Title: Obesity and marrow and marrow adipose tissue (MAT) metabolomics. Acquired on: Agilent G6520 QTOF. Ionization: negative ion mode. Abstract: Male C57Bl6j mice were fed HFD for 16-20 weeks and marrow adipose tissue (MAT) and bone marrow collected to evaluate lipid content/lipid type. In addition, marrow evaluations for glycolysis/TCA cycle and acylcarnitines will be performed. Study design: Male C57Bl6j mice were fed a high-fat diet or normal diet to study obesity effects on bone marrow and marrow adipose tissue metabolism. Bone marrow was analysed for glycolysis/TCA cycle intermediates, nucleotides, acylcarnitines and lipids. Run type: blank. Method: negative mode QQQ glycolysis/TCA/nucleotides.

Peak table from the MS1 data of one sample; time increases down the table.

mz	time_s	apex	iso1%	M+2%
331.099	1822	4.8e2	-	-
490.274	1822	3.5e2	-	-
673.340	1822	3.4e2	-	-
248.041	1822	3.3e2	-	-
460.237	1823	3.6e2	-	-
293.180	1823	3.5e2	-	-
367.887	1825	4.1e2	-	-
531.286	1825	3.7e2	-	-
119.034	1826	6.8e2	-	-
337.898	1826	6.6e2	-	-
230.986	1826	5.1e2	-	-
270.902	1827	6.2e2	-	-
198.956	1827	5.1e2	-	-
517.285	1828	5.2e2	-	-
164.838	1828	4.9e2	-	-
199.171	1828	4.6e2	-	-
180.990	1828	4.1e2	-	-
208.070	1828	4.0e2	-	-
261.060	1828	3.7e2	-	-
314.905	1829	6.4e2	-	-
306.076	1829	4.1e2	-	-
297.153	1829	3.4e2	-	-
325.184	1830	6.3e2	-	-
269.251	1830	4.7e2	-	-
130.991	1830	3.7e2	-	-
407.281	1833	5.4e2	-	-
529.296	1833	5.3e2	-	-
534.810	1833	3.8e2	-	-
356.996	1833	3.5e2	-	-
171.138	1834	4.9e2	-	-
313.906	1834	4.4e2	-	-
486.250	1834	4.2e2	-	-
214.916	1834	3.5e2	-	-
293.889	1835	7.1e2	-	-
270.897	1835	6.1e2	-	-
260.919	1835	4.6e2	-	-
276.053	1835	3.8e2	-	-
291.094	1836	4.2e2	-	-
488.287	1837	6.3e2	-	-
136.935	1837	5.3e2	-	-
446.237	1838	3.9e2	-	-
513.295	1839	6.3e2	-	-
241.220	1839	4.8e2	-	-
504.286	1839	4.0e2	-	-
248.048	1840	5.2e2	-	-
130.993	1841	5.7e2	-	-
329.095	1841	3.5e2	-	-
155.946	1841	3.4e2	-	-
235.923	1842	4.5e2	-	-
253.020	1842	4.3e2	-	-
395.870	1843	3.8e2	-	-
180.991	1843	3.7e2	-	-
727.364	1843	3.6e2	-	-
309.104	1844	4.8e2	-	-
316.066	1844	4.3e2	-	-
663.340	1844	3.8e2	-	-
335.905	1845	5.4e2	-	-
502.256	1845	3.6e2	-	-
488.280	1846	6.4e2	-	-
463.265	1847	6.8e2	-	-
515.283	1847	6.2e2	-	-
472.250	1847	5.6e2	-	-
444.248	1847	5.5e2	-	-
380.978	1847	5.2e2	-	-
330.982	1847	4.1e2	-	-
168.992	1848	7.0e2	-	-
198.954	1848	6.2e2	-	-
505.284	1848	3.7e2	-	-
164.836	1849	6.3e2	-	-
291.094	1849	4.2e2	-	-
241.218	1849	3.6e2	-	-
330.975	1850	6.2e2	-	-
338.898	1850	4.2e2	-	-
505.271	1850	3.5e2	-	-
194.908	1851	6.8e2	-	-
294.891	1851	6.5e2	-	-
397.866	1851	4.0e2	-	-
517.283	1852	3.9e2	-	-
430.974	1853	4.1e2	-	-
282.251	1854	3.8e2	-	-
421.224	1855	6.5e2	-	-
444.240	1855	5.4e2	-	-
371.871	1855	5.3e2	-	-
261.059	1855	4.8e2	-	-
502.265	1855	4.3e2	-	-
372.866	1855	4.0e2	-	-
433.299	1856	5.5e2	-	-
313.911	1856	4.9e2	-	-
304.065	1856	3.2e2	-	-
488.285	1858	6.1e2	-	-
444.244	1858	5.6e2	-	-
486.250	1858	5.4e2	-	-
280.983	1858	4.6e2	-	-
345.090	1859	7.7e2	-	-
462.269	1859	5.1e2	-	-
314.908	1860	7.1e2	-	-
119.034	1860	6.2e2	-	-
311.167	1860	6.1e2	-	-
530.319	1860	3.3e2	-	-
311.909	1861	6.2e2	-	-
230.986	1861	5.3e2	-	-
529.294	1861	3.8e2	-	-
249.116	1862	6.2e2	-	-
199.805	1862	6.2e2	-	-
290.910	1862	5.4e2	-	-
356.997	1862	3.5e2	-	-
474.255	1862	3.5e2	-	-
504.277	1862	3.3e2	-	-
470.262	1863	8.0e2	-	-
331.098	1863	3.3e2	-	-
265.147	1864	3.9e2	-	-
241.216	1864	3.8e2	-	-
326.021	1865	5.1e2	-	-
488.281	1866	7.4e2	-	-
517.278	1866	5.2e2	-	-
164.837	1866	4.6e2	-	-
253.216	1867	5.7e2	-	-
325.182	1867	5.3e2	-	-
531.287	1867	3.6e2	-	-
337.898	1868	5.6e2	-	-
171.140	1868	3.6e2	-	-
253.021	1869	5.5e2	-	-
279.236	1870	8.1e2	-	-
345.093	1870	8.0e2	-	-
257.928	1870	8.0e2	-	-
330.920	1870	7.6e2	-	-
470.256	1870	6.8e2	-	-
316.063	1870	4.2e2	-	-
462.277	1870	3.9e2	-	-
534.811	1870	3.8e2	-	-
365.890	1871	6.7e2	-	-
261.056	1871	6.0e2	-	-
486.256	1871	5.4e2	-	-
280.985	1871	3.8e2	-	-
490.277	1871	3.8e2	-	-
348.876	1872	6.6e2	-	-
130.992	1872	4.6e2	-	-
329.090	1872	4.3e2	-	-
505.277	1872	3.6e2	-	-
279.232	1873	7.8e2	-	-
248.045	1873	5.6e2	-	-
463.269	1874	7.2e2	-	-
473.269	1874	5.7e2	-	-
530.308	1874	4.2e2	-	-
282.254	1875	4.6e2	-	-
119.030	1875	3.9e2	-	-
316.060	1875	3.6e2	-	-
290.905	1876	6.7e2	-	-
446.230	1876	3.5e2	-	-
269.246	1878	4.2e2	-	-
250.980	1878	4.0e2	-	-
585.344	1879	4.4e2	-	-
365.891	1881	7.5e2	-	-
325.185	1881	6.7e2	-	-
130.992	1881	5.3e2	-	-
199.804	1881	5.1e2	-	-
329.094	1881	5.0e2	-	-
635.360	1882	4.5e2	-	-
430.974	1882	4.1e2	-	-
326.026	1882	3.7e2	-	-
395.870	1882	3.4e2	-	-
311.909	1883	8.3e2	-	-
194.908	1883	7.7e2	-	-
270.901	1883	6.9e2	-	-
290.909	1883	6.0e2	-	-
501.265	1883	5.9e2	-	-
529.294	1884	5.3e2	-	-
330.978	1884	4.0e2	-	-
412.826	1884	3.3e2	-	-
311.168	1885	6.2e2	-	-
269.250	1886	4.6e2	-	-
130.087	1886	3.6e2	-	-
257.929	1887	5.9e2	-	-
294.891	1887	5.7e2	-	-
111.001	1887	4.2e2	-	-
265.152	1887	3.8e2	-	-
249.113	1888	7.1e2	-	-
313.908	1888	3.9e2	-	-
347.088	1888	3.3e2	-	-
276.051	1889	4.9e2	-	-
230.985	1890	5.7e2	-	-
335.899	1890	4.8e2	-	-
253.017	1890	3.8e2	-	-
472.253	1891	3.8e2	-	-
311.905	1892	6.5e2	-	-
176.043	1892	6.2e2	-	-
293.890	1892	5.8e2	-	-
253.217	1893	6.6e2	-	-
326.020	1893	5.1e2	-	-
180.989	1893	4.8e2	-	-
444.240	1894	5.4e2	-	-
388.133	1894	4.6e2	-	-
311.170	1895	6.2e2	-	-
462.266	1895	3.9e2	-	-
635.360	1895	3.7e2	-	-
274.053	1896	7.7e2	-	-
289.912	1896	6.4e2	-	-
442.868	1896	5.6e2	-	-
402.998	1896	5.0e2	-	-
119.029	1896	4.8e2	-	-
